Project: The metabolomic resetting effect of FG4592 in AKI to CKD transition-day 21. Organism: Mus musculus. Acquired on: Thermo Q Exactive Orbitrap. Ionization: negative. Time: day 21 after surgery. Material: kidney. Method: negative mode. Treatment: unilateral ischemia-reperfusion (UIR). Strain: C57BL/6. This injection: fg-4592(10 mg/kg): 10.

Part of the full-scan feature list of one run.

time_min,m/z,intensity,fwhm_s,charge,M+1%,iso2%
12.20,92.673,5.4e4,6,-,-,-
12.20,114.935,5.4e4,44,-,-,-
12.20,178.086,3.9e4,22,-,-,-
12.20,256.846,3.6e4,13,-,-,-
12.20,283.192,3.0e4,6,-,-,-
12.20,99.044,2.3e4,8,-,-,-
12.21,229.180,1.1e5,21,-,-,-
12.21,528.310,9.6e4,23,-,-,-
12.21,733.400,8.2e4,3,-,-,-
12.21,299.259,6.4e4,73,-,-,-
12.21,350.897,5.2e4,3,-,-,-
12.21,185.117,2.9e4,33,-,-,-
12.21,116.024,2.6e4,11,-,-,-
12.21,176.010,2.6e4,5,-,-,-
12.21,152.070,2.5e4,10,-,-,-
12.21,317.890,2.4e4,5,-,-,-
12.23,109.039,4.2e4,48,-,-,-
12.23,132.055,3.6e4,9,-,-,-
12.23,157.122,3.4e4,9,-,-,-
12.23,315.254,3.2e4,9,-,-,-
12.23,143.927,3.1e4,11,-,-,-
12.24,353.980,3.0e5,7,-,-,-
12.24,117.018,2.9e5,131,-,-,-
12.24,118.898,2.4e5,80,-,-,-
12.24,134.888,6.1e4,20,-,-,-
12.24,125.899,5.6e4,5,-,-,-
12.24,360.218,5.5e4,4,-,-,-
12.24,197.060,3.8e4,3,-,-,-
12.24,257.077,2.9e4,6,-,-,-
12.24,172.014,2.6e4,3,-,-,-
12.24,132.029,2.5e4,11,-,-,-
12.25,310.988,1.7e5,8,-,-,-
12.25,309.208,3.6e4,6,-,-,-
12.25,533.005,3.5e4,11,-,-,-
12.25,210.077,3.1e4,7,-,-,-
12.25,178.993,3.0e4,8,-,-,-
12.25,198.076,2.4e4,8,-,-,-
12.27,227.066,2.8e4,17,-,-,-
12.27,397.219,2.7e4,5,-,-,-
12.28,291.161,1.3e5,11,-,-,-
12.28,162.019,1.3e5,300,-,-,-
12.28,150.000,6.0e4,15,-,-,-
12.28,419.051,3.3e4,16,-,-,-
12.28,175.060,3.0e4,13,-,-,-
12.28,132.011,2.6e4,12,-,-,-
12.30,136.998,6.3e5,10,-,-,-
12.30,117.927,4.8e5,106,-,-,-
12.30,154.941,3.5e4,7,-,-,-
12.30,85.028,3.4e4,6,-,-,-
12.30,192.037,3.1e4,15,-,-,-
12.30,155.938,2.9e4,8,-,-,-
12.30,199.133,2.4e4,6,-,-,-
12.31,917.521,6.1e4,2,-,-,-
12.31,241.144,3.5e4,6,-,-,-
12.31,393.017,3.0e4,8,-,-,-
12.31,165.934,2.7e4,4,-,-,-
12.32,134.888,7.8e4,9,-,-,-
12.32,169.061,3.4e4,60,-,-,-
12.32,166.025,3.1e4,9,-,-,-
12.32,169.086,3.0e4,6,-,-,-
12.32,149.009,2.9e4,6,-,-,-
12.33,150.888,3.5e5,59,-,-,-
12.33,249.149,3.4e5,4,1,20,-
12.33,123.901,1.8e5,161,-,-,-
12.33,116.933,3.4e4,16,-,-,-
12.33,159.055,3.2e4,14,-,-,-
12.33,181.062,2.5e4,5,-,-,-
12.34,132.899,4.7e5,7,-,-,-
12.34,263.165,1.4e5,4,-,-,-
12.34,85.998,9.6e4,53,-,-,-
12.34,125.899,7.2e4,3,-,-,-
12.34,545.320,6.0e4,3,-,-,-
12.34,564.331,5.3e4,43,-,-,-
12.34,269.140,3.7e4,8,-,-,-
12.34,800.545,3.3e4,12,-,-,-
12.34,116.923,3.2e4,23,-,-,-
12.34,336.985,2.6e4,4,-,-,-
12.35,118.049,3.6e5,6,-,-,-
12.35,124.003,1.6e5,141,-,-,-
12.35,223.133,7.2e4,6,-,-,-
12.35,149.987,6.4e4,31,-,-,-
12.35,83.023,5.0e4,19,-,-,-
12.36,125.899,5.6e4,3,-,-,-
12.36,394.113,3.5e4,3,-,-,-
12.36,189.030,2.9e4,19,-,-,-
12.37,142.923,3.4e5,14,-,-,-
12.37,167.836,1.5e5,39,-,-,-
12.37,146.907,1.1e5,93,-,-,-
12.37,345.132,4.7e4,5,-,-,-
12.37,323.150,3.9e4,3,-,-,-
12.37,278.142,3.3e4,4,-,-,-
12.38,377.070,4.3e5,5,1,20,-
12.38,153.029,1.4e5,231,-,-,-
12.38,335.223,1.3e5,5,-,-,-
12.38,233.154,5.3e4,33,-,-,-
12.38,299.098,4.6e4,7,-,-,-
12.38,286.081,4.1e4,35,-,-,-
12.38,120.019,3.9e4,6,-,-,-
12.38,432.195,3.4e4,13,-,-,-
12.38,183.102,2.8e4,6,-,-,-
12.38,150.049,2.7e4,4,-,-,-
12.40,144.922,3.1e5,23,-,-,-
12.40,267.114,2.7e5,4,-,-,-
12.40,169.833,1.6e5,41,-,-,-
12.40,614.347,4.3e4,15,-,-,-
12.40,152.045,3.2e4,11,-,-,-
12.41,124.039,3.4e5,102,-,-,-
12.41,552.368,9.2e4,70,1,38,-
12.41,398.266,6.0e4,3,-,-,-
12.41,165.029,4.6e4,61,-,-,-
12.41,185.092,3.6e4,13,-,-,-
12.41,283.192,3.6e4,5,-,-,-
12.41,152.070,2.9e4,4,-,-,-
12.42,161.044,6.0e5,537,-,-,-
12.42,190.014,7.3e4,108,-,-,-
12.42,419.190,4.8e4,3,-,-,-
12.42,122.031,4.4e4,19,-,-,-
12.42,162.981,3.6e4,8,-,-,-
12.42,143.927,3.4e4,23,-,-,-
12.42,136.014,3.3e4,11,-,-,-
12.42,123.027,3.2e4,6,-,-,-
12.42,132.065,3.0e4,14,-,-,-
12.42,141.066,2.8e4,8,-,-,-
12.42,123.055,2.6e4,18,-,-,-
12.42,154.941,2.6e4,5,-,-,-
12.43,360.218,1.0e5,4,-,-,-
12.43,163.050,3.6e4,3,-,-,-
12.43,179.034,3.3e4,29,-,-,-
12.44,590.347,1.8e5,19,1,34,-
12.44,109.028,3.8e4,25,-,-,-
12.44,465.056,3.5e4,6,-,-,-
12.44,137.965,3.2e4,4,-,-,-
12.45,305.082,3.0e5,3,1,17,-
12.45,483.319,2.8e5,3,1,33,-
12.45,125.899,8.4e4,9,-,-,-
12.45,145.998,4.7e4,27,-,-,-
12.45,112.039,4.0e4,35,-,-,-
12.45,457.025,2.8e4,5,-,-,-
12.45,812.582,2.4e4,6,-,-,-
12.45,144.019,2.3e4,4,-,-,-
12.47,166.050,2.4e5,8,-,-,-
12.47,317.140,8.2e4,3,-,-,-
12.47,181.062,3.0e4,21,-,-,-
12.48,179.070,2.1e5,3,-,-,-
12.48,200.071,4.0e4,3,-,-,-
12.48,162.030,3.5e4,15,-,-,-
12.49,484.303,3.9e5,5,1,31,-
12.49,521.233,1.6e5,4,1,35,-
12.49,557.210,1.2e5,5,-,-,-
12.49,457.284,1.1e5,5,-,-,-
12.49,241.181,9.5e4,10,-,-,-
12.49,206.082,3.4e4,6,-,-,-
12.49,419.211,2.9e4,4,-,-,-
12.51,215.051,1.6e5,7,-,-,-
12.51,149.999,5.1e4,16,-,-,-
12.51,148.905,4.5e4,22,-,-,-
12.51,223.046,3.4e4,12,-,-,-
12.51,486.233,2.3e5,4,1,26,-
12.51,195.138,1.9e5,8,-,-,-
12.51,216.853,7.8e4,56,-,-,-
12.51,134.888,7.3e4,18,-,-,-
12.51,149.988,6.4e4,32,-,-,-
12.51,142.926,4.1e4,19,-,-,-
12.51,145.086,3.6e4,7,-,-,-
12.51,166.993,3.3e4,17,-,-,-
12.51,148.039,2.8e4,39,-,-,-
12.53,132.899,4.9e5,15,-,-,-
12.53,422.080,3.5e5,75,-,-,-
12.53,202.965,1.5e5,60,-,-,-
12.53,197.807,1.2e5,31,-,-,-
12.53,500.058,8.8e4,42,-,-,-
12.53,424.238,7.0e4,23,-,-,-
12.53,153.054,4.8e4,32,-,-,-
12.53,180.841,4.7e4,22,-,-,-
12.53,208.082,2.8e4,7,-,-,-
12.55,338.982,3.1e5,5,-,-,-
12.55,249.149,1.7e5,8,-,-,-
12.55,223.028,1.5e5,4,-,-,-
12.55,298.047,1.4e5,4,-,-,-
12.55,473.038,1.2e5,40,1,29,51
12.55,526.352,9.8e4,67,-,-,-
12.55,150.000,7.0e4,22,-,-,-
12.55,501.057,6.7e4,23,-,-,-
12.55,486.322,6.2e4,11,-,-,-
12.58,438.290,6.7e4,25,-,-,-
12.58,213.025,4.0e4,8,-,-,-
12.59,144.922,4.3e5,14,-,-,-
12.59,96.008,2.1e5,231,-,-,-
12.59,333.208,7.3e4,6,-,-,-
12.59,118.964,6.5e4,60,-,-,-
12.59,205.086,5.8e4,11,-,-,-
12.59,125.898,5.8e4,11,-,-,-
12.59,419.051,4.5e4,9,-,-,-
12.59,199.097,3.4e4,18,-,-,-
12.59,806.498,2.9e4,12,-,-,-
12.61,328.195,5.6e5,6,-,-,-
12.61,195.810,1.1e5,29,-,-,-
12.61,576.053,5.0e4,21,-,-,-
12.63,407.247,1.3e5,67,-,-,-
12.63,533.005,6.1e4,19,-,-,-
